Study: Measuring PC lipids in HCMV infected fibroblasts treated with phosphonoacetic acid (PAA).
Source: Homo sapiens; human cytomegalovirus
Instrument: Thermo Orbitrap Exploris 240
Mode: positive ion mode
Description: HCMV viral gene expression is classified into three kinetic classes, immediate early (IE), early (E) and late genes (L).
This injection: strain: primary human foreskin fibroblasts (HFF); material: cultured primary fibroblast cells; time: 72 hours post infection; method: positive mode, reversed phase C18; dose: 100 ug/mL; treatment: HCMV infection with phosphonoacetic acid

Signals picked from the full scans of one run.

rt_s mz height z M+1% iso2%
681 850.7857 3.4e5 1 83 -
681 865.8046 3.2e5 - - -
681 799.6778 2.0e5 1 55 -
681 982.8193 1.5e5 1 74 -
681 236.1725 7.2e4 - - -
681 832.7391 7.1e4 - - -
681 868.7388 7.1e4 - - -
681 836.7702 5.9e5 1 60 -
681 864.8000 3.6e5 - - -
681 1176.3296 1.1e5 - - -
681 778.5537 1.0e5 - - -
681 845.7422 1.0e5 - - -
681 217.1070 6.8e4 - - -
682 700.2529 7.5e4 - - -
683 443.2195 1.0e5 - - -
683 531.4619 7.3e4 - - -
683 424.8968 7.0e4 - - -
683 473.4396 6.5e4 - - -
683 575.1747 6.2e4 - - -
684 394.3466 7.8e4 - - -
684 547.4182 7.0e4 - - -
685 560.8710 7.7e4 - - -
685 800.5939 6.3e4 - - -
686 825.6940 2.1e5 1 56 -
686 894.7541 1.6e5 1 65 -
686 844.7384 1.5e5 - - -
686 423.3258 7.1e4 - - -
686 556.2548 6.8e4 - - -
687 904.8323 8.4e5 1 60 20
687 862.7858 7.4e5 1 54 -
687 890.8165 4.9e5 1 60 -
687 876.8012 4.6e5 1 51 -
687 819.5168 2.8e5 - - -
687 279.0933 2.0e5 - - -
687 439.4619 1.3e5 - - -
687 841.6675 8.5e4 - - -
687 928.8320 7.2e4 - - -
687 577.4211 7.0e4 - - -
687 512.4153 6.3e4 - - -
687 978.8487 6.2e4 - - -
